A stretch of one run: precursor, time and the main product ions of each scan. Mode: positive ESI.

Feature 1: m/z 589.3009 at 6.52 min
101.0571  9
115.0753  10
157.0812  14
179.1226  9
193.1169  13
213.1571  6
239.1568  8
293.2085  10
371.9736  6
378.1683  9
386.2711  12
389.7720  9
412.2429  7
429.2445  7
443.2202  8
445.2912  8
469.3599  8
475.2722  8
526.3531  9
551.3428  7
562.3139  10
589.2968  100

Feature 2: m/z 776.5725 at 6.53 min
95.0851  44
117.0971  55
125.0291  63
133.0861  100
137.0954  50
161.1089  46
168.9587  32
177.0573  59
177.1131  44
179.0128  44
273.1421  46
301.2625  39
385.1768  44
389.2143  52
412.2100  30
437.2866  39
439.2508  41
563.1621  42
661.3874  36
693.9897  48
695.0101  40
776.5831  99

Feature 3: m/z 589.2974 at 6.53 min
95.0829  14
161.1329  14
174.9996  14
175.1391  23
177.1116  15
229.1668  12
247.1702  14
255.1794  11
255.2348  15
256.8629  17
268.7823  19
281.0416  15
305.1633  12
353.1044  16
381.1884  19
407.0840  14
509.3952  16
551.4351  13
574.3745  10
586.2714  15
587.3086  11
589.3022  100

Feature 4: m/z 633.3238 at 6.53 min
119.0831  9
210.8424  6
265.2221  7
267.1663  8
273.2133  6
275.1279  5
305.1056  7
321.1125  6
382.2270  5
392.2099  7
393.2827  5
407.2953  6
426.2979  7
469.3379  6
471.3532  7
479.2109  7
513.3788  9
514.3817  5
563.3651  6
575.2657  6
613.4040  6
633.3232  100

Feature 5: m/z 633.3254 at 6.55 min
181.0893  5
219.0586  5
239.0803  3
247.0942  7
277.0915  4
282.1766  5
298.9637  4
351.2138  5
355.2511  6
373.2404  7
413.2470  4
465.2038  6
481.3399  4
513.3652  13
514.3947  4
530.3711  5
545.2676  6
553.3583  6
572.2299  4
597.4023  4
624.3309  6
633.3196  100

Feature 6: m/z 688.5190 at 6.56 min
89.0580  14
133.0767  12
163.1420  13
168.0419  18
177.1078  18
195.1711  13
213.2191  11
221.1330  10
244.1780  13
281.2151  10
309.2199  12
321.2447  13
352.0975  11
373.2208  20
377.2299  12
418.2186  11
439.2762  12
469.2679  14
660.4523  12
671.4751  13
676.8130  11
688.5123  100

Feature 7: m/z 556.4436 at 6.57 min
89.0508  26
97.0909  14
133.0868  29
169.1986  12
221.1357  12
222.1413  12
257.2423  23
287.9493  9
295.1704  11
301.2679  26
313.0543  10
314.0501  12
369.2643  9
371.2215  14
398.1661  12
455.2698  14
495.3993  11
496.3116  9
509.1960  11
539.4188  100
540.4119  28
541.4168  18

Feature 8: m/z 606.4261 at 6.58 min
219.0920  86
226.1113  40
227.1319  71
243.1862  94
257.1770  41
273.1520  36
289.2075  87
300.0736  100
345.2382  36
373.1419  75
401.2304  100
423.2364  97
436.7699  89
463.2641  82
477.1017  63
503.4630  38
507.8424  41
509.4037  54
527.3461  71
597.6750  40
602.7735  44
603.3633  35

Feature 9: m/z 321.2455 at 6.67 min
98.9816  46
126.0235  23
151.1068  74
175.0921  74
281.2099  24
301.2823  24
319.1611  100
319.2225  41

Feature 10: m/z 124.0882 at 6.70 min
83.0594  6
124.0872  100

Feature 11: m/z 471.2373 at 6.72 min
95.0902  7
142.9363  10
170.1063  7
247.1272  3
263.1293  7
277.2514  6
283.1471  13
333.2121  7
370.3123  7
373.2014  9
391.3307  6
409.1987  7
410.2230  9
413.2787  3
426.3965  5
453.3376  18
469.3329  8
471.2327  100

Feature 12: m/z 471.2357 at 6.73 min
142.9375  7
176.1157  8
179.0651  6
191.1764  3
203.1729  9
209.1515  8
227.1264  5
241.1892  7
263.0798  7
365.3324  3
367.1831  4
392.3652  3
399.2152  4
410.3000  7
437.3490  8
451.3091  5
452.2416  5
453.2510  4
453.3672  5
468.3378  3
469.2141  5
471.2361  100

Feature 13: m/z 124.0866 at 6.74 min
123.0919  14
124.0367  29
124.0869  100

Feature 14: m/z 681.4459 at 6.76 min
87.0428  51
107.0462  64
125.0273  46
183.1040  49
184.0696  59
189.1338  42
218.1474  45
275.1772  48
283.2666  70
351.2482  83
353.2028  42
353.2927  48
369.3014  57
436.3240  72
477.3173  47
493.3351  100
509.2287  44
594.4062  59
645.4453  57
678.3673  52
679.3770  44
679.4254  67

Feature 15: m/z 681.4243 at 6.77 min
187.1552  41
215.1050  40
219.1710  50
251.1274  55
255.1190  44
309.2876  50
321.2397  33
338.1662  36
345.2322  47
351.2153  54
367.1919  66
437.2558  55
449.2328  38
505.3077  39
505.3472  32
630.4723  43
635.4240  35
658.5331  35
678.4345  41
678.4666  32
679.4276  100
679.5280  43

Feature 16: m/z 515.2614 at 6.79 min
125.0780  7
142.9446  7
175.1009  5
175.1262  8
201.1175  5
217.1403  4
223.1317  4
239.1497  7
249.1418  9
249.1730  4
265.2531  5
293.2812  8
327.2234  4
347.2521  6
365.1275  6
370.2596  4
375.3076  5
392.2970  5
410.0170  5
435.3620  4
456.3261  4
515.2623  100

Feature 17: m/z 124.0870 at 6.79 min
123.0962  6
124.0356  17
124.0865  100
124.1712  1
124.2543  1

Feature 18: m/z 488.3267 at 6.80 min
97.0966  11
109.0675  7
123.0420  11
126.0998  6
161.1296  11
175.0153  9
182.1613  6
195.1219  14
255.2146  6
264.2345  11
299.1833  5
344.2468  8
345.1962  4
385.2312  8
391.3420  100
392.3415  27
393.3294  3
408.3629  16
409.3747  15
470.3329  3
471.2923  6
486.2639  3

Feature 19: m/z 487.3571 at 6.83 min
149.0950  58
151.1496  54
247.1640  30
309.2215  49
344.1990  61
365.2886  56
391.3382  100
391.3732  28
392.3383  67
407.1477  54
408.3627  70
442.1520  55
447.2024  67
451.3495  33
452.3670  36
467.3113  26
469.2361  54
485.3425  36

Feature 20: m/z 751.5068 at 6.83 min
119.0825  72
135.0963  73
201.1653  91
207.0563  74
335.2065  74
402.2479  68
403.3061  81
419.2484  62
439.2168  70
464.3094  56
465.3032  62
469.2245  56
470.2408  59
481.2628  63
515.2812  59
521.3480  64
552.2991  81
605.3514  69
679.4334  82
749.4673  100
749.5165  59
749.5732  88

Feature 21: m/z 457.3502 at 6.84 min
99.0794  11
107.0872  5
118.1195  10
151.1127  10
241.1944  8
263.2385  9
270.2436  3
271.1291  15
319.9436  9
338.2817  9
379.1358  6
416.8064  4
455.3085  8
457.3496  100

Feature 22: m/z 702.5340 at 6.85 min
135.0859  42
147.1145  36
171.1057  52
177.1171  100
179.1044  37
207.0038  37
221.1329  48
271.2581  42
327.1871  36
345.1657  61
383.2534  39
398.2248  34
400.1233  41
433.3184  35
457.3477  53
481.3499  43
487.3075  40
503.3410  55
560.2917  42
673.4130  47
685.5120  41
687.4802  53

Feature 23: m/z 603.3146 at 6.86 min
106.0745  7
195.1373  5
217.1654  4
239.0513  3
239.0760  4
245.1891  4
261.1473  5
265.0934  3
271.1094  5
366.0551  5
412.3138  4
442.2909  5
455.1924  3
473.3062  4
483.3617  16
485.3984  5
499.3578  5
505.3062  4
523.3726  3
524.3336  4
587.3973  3
603.3196  100

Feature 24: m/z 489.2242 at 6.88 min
105.0695  100
106.0708  7
119.0466  9
157.0539  6
193.1317  5
195.0133  6
201.1236  6
207.1164  6
217.1537  5
219.0986  5
249.1113  20
257.1994  4
259.1059  4
329.2056  5
369.1720  10
372.2931  5
383.1395  10
384.1687  4
427.3300  5
435.3248  4
487.2742  4
487.3631  45

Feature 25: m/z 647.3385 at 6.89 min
199.0938  2
209.0898  2
216.1152  2
227.1460  2
237.0623  1
239.0874  5
265.1009  2
272.2986  1
309.1289  3
311.2624  1
323.2485  1
325.1317  2
438.3457  1
451.2796  2
473.3556  1
527.3904  9
528.4006  2
529.4028  3
552.4020  1
567.3777  3
600.3170  2
647.3416  100

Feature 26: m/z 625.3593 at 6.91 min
229.9226  5
232.9842  4
241.9402  3
247.9211  4
269.9401  4
287.9478  6
292.9343  4
311.9402  4
353.9622  4
357.3130  4
393.9843  5
459.3767  3
475.9925  4
477.9815  4
539.9988  4
541.0084  4
545.4031  100
546.4026  22
547.3908  4
558.0223  7
622.0283  51
623.0302  40

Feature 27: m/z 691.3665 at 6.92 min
133.0855  1
157.1254  1
169.0642  1
175.1490  1
177.1120  1
235.2090  1
239.0856  1
289.2607  1
309.1177  1
348.2924  1
349.2846  1
362.2028  1
451.2568  1
551.3494  1
571.4187  11
572.4292  2
589.4481  1
591.4467  1
611.4063  2
611.4809  1
653.2716  1
691.3667  100

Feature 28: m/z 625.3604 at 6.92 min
123.1118  4
186.9608  3
221.9347  5
224.1410  3
228.9142  4
229.9151  3
269.9348  5
289.9375  4
329.9583  4
332.9310  4
378.3235  4
449.3046  4
455.9966  5
473.8354  4
475.9888  7
477.9908  5
540.0019  11
545.4025  100
546.4081  39
547.4106  6
622.0247  70
623.0293  34

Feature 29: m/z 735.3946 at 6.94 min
239.1443  1
289.1763  1
327.1443  1
329.3055  1
331.1873  1
333.1705  1
405.3074  2
481.2607  1
548.4001  1
591.2220  1
615.4452  11
616.4518  3
617.4453  2
633.4482  4
634.4553  3
635.4561  3
636.4606  1
655.5017  1
732.4604  2
733.3848  2
733.4677  2
735.3896  100

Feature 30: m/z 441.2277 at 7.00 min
151.0955  28
189.1298  10
241.2461  4
247.1365  8
279.2405  11
341.3125  7
363.2238  5
399.1901  6
421.3544  4
439.2379  15
439.3463  6
441.2282  100

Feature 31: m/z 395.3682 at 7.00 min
83.0885  15
89.0636  15
107.0713  100
113.1304  11
139.1124  10
161.1348  15
186.9270  11
187.0247  18
195.1328  20
199.1461  18
221.2238  21
241.1905  14
254.1749  19
255.1947  6
314.9005  13
317.3112  27
335.0882  13
361.0272  7
377.3234  67
378.3325  8
386.8752  6
395.3706  72

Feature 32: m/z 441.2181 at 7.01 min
133.0873  84
139.1465  59
151.0917  52
177.1310  100
185.0209  77
189.1165  49
205.1775  60
231.0773  60
254.0624  60
327.2517  37
339.3258  26
361.2591  39
401.2242  46
425.3245  57
439.0638  70
439.3928  40

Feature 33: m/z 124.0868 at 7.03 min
123.0902  11
124.0373  5
124.0864  100

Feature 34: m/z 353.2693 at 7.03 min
97.0536  15
97.0997  15
99.0599  10
103.0720  19
111.0663  18
113.0767  7
117.0723  22
136.0852  10
212.1866  9
271.2091  12
295.1635  10
295.2678  13
306.0056  5
313.2897  38
314.3038  12
331.3032  100
332.3053  27
332.7518  9
349.2725  13
349.3099  10
351.0986  12
351.2053  11

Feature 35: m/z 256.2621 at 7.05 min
147.1165  100
154.0827  66
163.1468  93
172.0210  63
221.2220  21

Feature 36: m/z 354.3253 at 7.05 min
95.0202  9
95.9989  10
97.0971  10
99.0615  7
103.0532  7
113.0277  14
153.1640  9
230.0448  8
257.1960  8
285.2628  8
293.3179  8
295.2909  7
296.2717  7
311.2969  11
313.2929  8
313.3116  11
314.3018  6
315.1086  9
331.3031  100
332.3070  12
349.3356  8
350.3293  7

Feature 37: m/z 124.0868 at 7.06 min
79.0591  8
124.0869  100

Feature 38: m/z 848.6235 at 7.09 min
131.0684  15
133.0910  32
143.1062  12
159.1291  17
177.1126  29
251.1312  11
278.0932  14
284.1815  11
285.2931  11
299.9307  10
309.2822  12
427.2402  14
439.2775  11
463.2794  11
465.2288  12
513.3304  16
523.2474  13
565.3351  12
635.3876  13
807.9927  67
845.5042  11
848.6284  100

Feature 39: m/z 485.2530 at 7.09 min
95.0831  11
123.0376  15
125.1024  12
133.0951  7
172.0773  11
195.1203  22
205.9974  8
215.1061  12
264.0504  8
311.2296  7
318.2292  7
327.1727  13
366.0443  17
375.1645  11
390.3134  6
403.2903  14
432.2365  11
469.3448  11
482.8023  11
483.2918  8
483.3425  8
485.2519  100

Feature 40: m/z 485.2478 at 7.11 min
142.9320  10
169.1266  10
170.0397  7
175.1548  9
188.1582  9
257.1827  4
275.0756  6
293.2698  8
299.2851  8
317.1755  12
317.2838  5
347.1594  14
373.2281  6
375.1816  6
405.2899  7
453.3447  11
482.4154  9
485.2484  100

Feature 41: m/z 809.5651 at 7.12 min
141.1689  7
184.0749  7
207.1350  5
233.1967  6
329.2133  6
349.1890  6
349.2266  7
353.2640  15
354.2543  8
365.1719  6
385.3225  6
424.2991  7
433.2989  5
434.2437  6
475.2838  6
485.2477  22
527.3668  8
733.4548  6
806.6151  7
807.4595  8
808.0292  6
809.5559  100

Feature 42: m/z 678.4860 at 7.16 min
117.0972  4
151.1435  3
165.0973  4
203.1774  4
211.0600  4
229.1581  4
253.1894  3
304.2812  3
349.2744  5
350.2638  3
353.2729  3
378.3019  4
401.3181  3
481.2619  3
482.3300  3
485.2618  3
487.3388  3
555.3676  3
607.0023  3
663.4728  3
674.7958  3
678.4838  100

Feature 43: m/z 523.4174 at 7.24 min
133.0853  100
141.1589  21
168.0382  55
177.1095  74
221.1405  23
239.1834  22
241.2455  16
245.1250  17
285.2838  23
318.1536  18
328.1967  18
329.2968  19
339.2521  32
353.2616  17
373.2085  27
461.1472  18
461.3217  29
481.3169  28
507.3675  24
508.3358  20
521.4766  20
523.4121  65

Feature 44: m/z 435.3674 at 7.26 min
89.0515  14
90.0595  5
103.0504  6
117.0906  8
133.0846  45
134.0907  5
142.1652  10
151.1037  11
175.1474  7
177.1192  14
195.1283  7
221.1413  8
239.1490  46
240.1553  23
329.3044  8
358.9734  6
380.6860  3
391.3444  14
392.2957  9
433.2732  5
435.3626  100

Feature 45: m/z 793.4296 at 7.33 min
101.0964  2
133.0982  2
167.1417  3
177.9699  2
184.0808  4
200.1456  2
231.0475  2
242.0945  2
271.1634  2
361.0515  2
391.1915  2
423.2533  2
433.1093  2
601.4604  2
630.4712  2
673.4907  7
674.4869  5
692.4973  6
693.4989  7
791.3901  3
791.4820  2
793.4338  100

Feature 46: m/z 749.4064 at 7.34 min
134.1022  1
161.1140  1
177.1113  3
276.1650  1
281.1458  1
287.1480  1
387.3527  1
393.2370  1
429.2921  1
544.3342  1
586.4566  1
629.4598  4
630.4567  2
631.4680  1
647.4696  1
648.4784  2
649.4823  3
650.4746  2
669.5131  3
670.5421  1
747.4666  2
749.4085  100

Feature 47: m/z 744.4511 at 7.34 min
117.0871  3
175.1109  3
184.0740  2
205.0958  2
227.1139  3
231.1625  3
242.9846  3
291.2130  3
304.1544  3
376.1190  4
383.9743  3
415.2880  2
431.2673  2
435.3210  2
461.2800  2
503.3011  3
537.3848  4
629.4523  3
647.4672  100
648.4723  28
649.4739  7
665.4249  3

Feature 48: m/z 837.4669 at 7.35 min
87.0414  3
175.1335  4
176.1377  4
213.1061  3
221.1410  4
225.1665  3
233.1752  3
299.2961  3
459.3947  3
471.3714  3
524.2751  3
539.2212  4
573.3362  3
628.8452  4
664.4232  4
675.9837  4
717.5155  6
718.5120  7
735.5139  6
736.5142  7
835.0580  5
837.4593  100

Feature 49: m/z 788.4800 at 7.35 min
151.0115  5
185.0709  4
197.1249  4
199.0928  6
199.1304  3
210.1397  5
227.1214  5
281.1661  3
296.1217  5
299.1843  4
307.2264  4
329.1649  3
369.2665  4
443.3152  5
469.3315  5
578.3771  4
691.4949  100
691.7023  3
692.4990  42
693.4865  6
771.4645  5
772.4565  3

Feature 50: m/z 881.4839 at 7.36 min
168.0806  9
175.1249  11
227.1344  11
255.1281  8
275.1936  7
276.1654  9
323.2133  10
439.2636  10
441.3042  8
484.3757  8
495.3539  8
503.3418  7
533.3018  7
643.4496  7
645.2828  7
711.0827  8
761.5385  15
780.5411  7
782.5256  8
801.5995  13
879.4933  12
881.4899  100

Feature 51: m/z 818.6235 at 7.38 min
133.0884  32
135.0849  14
162.0669  13
171.0763  12
195.1664  15
198.1166  10
199.1000  14
218.1116  13
234.1485  13
255.1255  11
263.1340  12
265.1662  11
389.2272  11
405.3173  21
416.2120  11
473.2835  12
529.9967  11
553.3381  12
573.9031  10
760.4890  12
815.4542  11
818.6215  100

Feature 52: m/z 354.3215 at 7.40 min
79.0196  8
99.0623  5
101.0444  9
117.0709  8
147.0819  7
161.0963  5
240.0645  7
269.1534  7
301.2502  6
302.2603  6
313.2881  19
314.2933  6
315.2879  6
330.9211  5
331.3013  76
332.3055  36
333.2943  6
333.3140  6
334.3143  7
349.3162  26
352.2149  6
354.3167  100

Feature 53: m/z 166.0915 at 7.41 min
84.9604  31
125.0670  100

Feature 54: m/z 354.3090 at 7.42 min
95.0152  16
99.0602  6
113.0805  5
117.0724  9
131.0874  10
149.0991  9
150.0981  6
159.1232  6
197.2288  4
205.1801  5
227.1002  5
237.1081  6
243.2092  6
292.2277  5
313.2894  31
329.9240  4
331.3035  100
332.3034  38
333.3029  12
334.2828  6
335.2395  6
349.3214  11

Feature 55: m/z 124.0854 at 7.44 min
107.0610  8
124.0885  100

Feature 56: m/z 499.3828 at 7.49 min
95.0884  14
161.1382  12
163.1458  10
175.1516  39
189.1583  36
190.0012  9
191.1026  11
191.1728  12
199.1008  10
201.1584  10
203.1700  20
207.1069  15
217.1557  16
223.1497  12
245.1918  10
249.1827  16
299.2696  11
381.2778  12
439.3520  12
497.3069  12
497.3698  12
499.3779  100

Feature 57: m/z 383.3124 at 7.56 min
121.0989  7
183.1841  11
233.0315  13
240.1643  12
301.1712  9
343.1922  4
367.3059  10
381.2428  11
383.3088  100

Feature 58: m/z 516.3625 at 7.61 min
98.0671  29
111.1119  18
123.0791  23
133.0833  61
157.0800  21
177.1129  100
207.1034  21
221.1391  22
226.2759  18
245.1486  33
313.3043  24
333.1824  19
348.2731  28
377.2066  23
378.2172  34
399.2780  29
439.2463  23
441.3096  18
481.3579  41
483.3555  23
485.8559  21
507.3489  33

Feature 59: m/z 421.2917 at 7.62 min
99.0434  8
135.1157  7
151.0275  6
175.1394  9
177.1164  11
193.1191  8
220.1602  5
255.2631  8
361.3106  5
375.3358  6
405.3565  51
406.3448  5
408.1276  4
419.2124  3
421.2875  100

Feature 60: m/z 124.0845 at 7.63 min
83.0641  5
124.0859  100

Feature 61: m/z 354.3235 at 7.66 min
95.0181  6
97.0443  12
99.0638  8
111.0644  8
113.0766  8
117.0737  9
140.1498  14
175.1233  10
237.2021  7
239.2394  9
253.2781  7
259.2439  6
266.2120  8
313.2918  41
314.2999  16
331.3001  100
332.3038  27
333.2913  8
335.2848  7
349.3103  16
350.1266  10
352.3460  8

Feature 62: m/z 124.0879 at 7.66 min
107.0533  3
116.9665  3
124.0854  100

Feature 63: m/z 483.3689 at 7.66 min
97.1012  8
98.0633  6
107.0875  8
125.0925  15
171.1113  18
173.0995  5
177.1147  8
185.1201  9
189.1105  21
191.1048  9
227.1272  13
244.0354  8
286.1195  11
389.2135  9
407.1888  6
407.3376  5
425.3199  6
447.3387  5
463.3563  8
468.4016  8
481.3644  29
483.3743  100

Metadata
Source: Homo sapiens
MS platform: maXis
Preparation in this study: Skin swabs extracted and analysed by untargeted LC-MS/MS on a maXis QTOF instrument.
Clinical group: healthy
Material: skin swab
Project: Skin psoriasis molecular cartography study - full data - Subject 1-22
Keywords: Skin, Psoriasis
